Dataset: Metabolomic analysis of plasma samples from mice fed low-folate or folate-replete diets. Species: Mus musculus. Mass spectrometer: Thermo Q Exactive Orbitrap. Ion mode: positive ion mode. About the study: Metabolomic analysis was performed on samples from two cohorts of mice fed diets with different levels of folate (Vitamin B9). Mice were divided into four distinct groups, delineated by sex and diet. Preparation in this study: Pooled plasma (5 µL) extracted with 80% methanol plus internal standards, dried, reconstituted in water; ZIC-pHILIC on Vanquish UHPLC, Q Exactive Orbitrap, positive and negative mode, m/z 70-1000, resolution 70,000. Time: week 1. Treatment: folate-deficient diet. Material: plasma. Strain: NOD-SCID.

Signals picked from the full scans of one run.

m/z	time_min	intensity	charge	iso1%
144.066	3.07	4.5e5	-	-
123.019	3.07	3.6e5	-	-
167.107	3.07	3.5e5	-	-
192.069	3.07	3.3e5	-	-
836.544	3.07	2.8e5	-	-
175.048	3.07	1.9e5	-	-
264.123	3.07	1.6e5	-	-
804.738	3.07	1.6e5	-	-
220.108	3.07	1.5e5	-	-
92.676	3.07	1.4e5	-	-
265.118	3.07	1.4e5	-	-
933.457	3.07	1.3e5	-	-
200.084	3.07	1.3e5	-	-
267.134	3.07	1.3e5	-	-
101.071	3.07	1.1e5	-	-
86.060	3.09	8.1e5	-	-
177.066	3.09	5.7e5	-	-
842.401	3.09	2.6e5	3	127
92.732	3.09	2.3e5	-	-
149.096	3.09	1.8e5	-	-
242.223	3.09	1.7e5	-	-
212.014	3.09	1.7e5	-	-
229.118	3.09	1.7e5	-	-
92.082	3.09	1.7e5	-	-
221.153	3.09	1.4e5	-	-
156.102	3.09	1.4e5	-	-
220.137	3.09	1.3e5	-	-
331.002	3.09	1.3e5	-	-
270.155	3.09	1.2e5	-	-
634.340	3.09	9.4e4	-	-
150.058	3.11	6.3e5	-	-
190.107	3.11	1.9e5	-	-
112.076	3.11	1.7e5	-	-
843.404	3.11	1.6e5	-	-
92.602	3.11	1.6e5	-	-
233.113	3.11	1.4e5	-	-
211.169	3.11	1.3e5	-	-
280.155	3.11	1.3e5	-	-
229.097	3.12	2.5e5	-	-
205.097	3.12	2.1e5	-	-
225.110	3.12	2.0e5	-	-
854.566	3.12	1.2e5	-	-
92.822	3.12	7.5e4	-	-
270.315	3.14	9.9e5	1	26
107.070	3.14	1.8e5	-	-
136.022	3.14	1.7e5	-	-
787.663	3.14	1.5e5	-	-
212.178	3.14	1.5e5	-	-
92.676	3.14	1.1e5	-	-
786.674	3.14	1.0e5	-	-
201.102	3.16	4.3e5	-	-
192.087	3.16	4.1e5	-	-
840.399	3.16	2.9e5	3	97
159.092	3.16	2.5e5	-	-
140.034	3.16	1.8e5	-	-
804.401	3.16	1.7e5	-	-
138.055	3.16	1.1e5	-	-
122.071	3.16	9.8e4	-	-
122.060	3.16	9.0e4	-	-
745.557	3.16	8.3e4	-	-
92.120	3.16	7.6e4	-	-
239.175	3.18	6.4e5	-	-
228.232	3.18	3.6e5	-	-
92.732	3.18	2.0e5	-	-
137.096	3.18	1.0e5	-	-
126.055	3.18	1.0e5	-	-
215.103	3.18	9.1e4	-	-
120.081	3.18	8.6e4	-	-
92.508	3.18	7.6e4	-	-
123.040	3.18	7.3e4	-	-
767.574	3.18	7.0e4	-	-
188.071	3.20	4.1e5	-	-
621.564	3.20	3.4e5	-	-
248.111	3.20	2.1e5	-	-
74.068	3.20	1.0e5	-	-
394.189	3.20	9.1e4	-	-
124.112	3.22	3.8e5	-	-
212.106	3.22	3.2e5	-	-
125.096	3.22	2.3e5	-	-
223.118	3.22	2.0e5	-	-
152.107	3.22	1.8e5	-	-
268.300	3.22	1.3e5	-	-
837.547	3.22	1.2e5	-	-
171.076	3.22	9.1e4	-	-
141.066	3.22	7.6e4	-	-
154.086	3.24	5.8e5	-	-
104.071	3.24	5.2e5	-	-
153.091	3.24	2.6e5	-	-
250.093	3.24	2.0e5	-	-
836.744	3.24	2.0e5	-	-
135.081	3.24	1.4e5	-	-
232.118	3.24	1.2e5	-	-
139.087	3.24	1.1e5	-	-
114.066	3.24	8.2e4	-	-
730.537	3.24	8.1e4	-	-
747.572	3.24	7.2e4	-	-
118.086	3.26	8.3e5	-	-
184.170	3.26	2.0e5	-	-
179.104	3.26	1.6e5	-	-
193.143	3.26	1.1e5	-	-
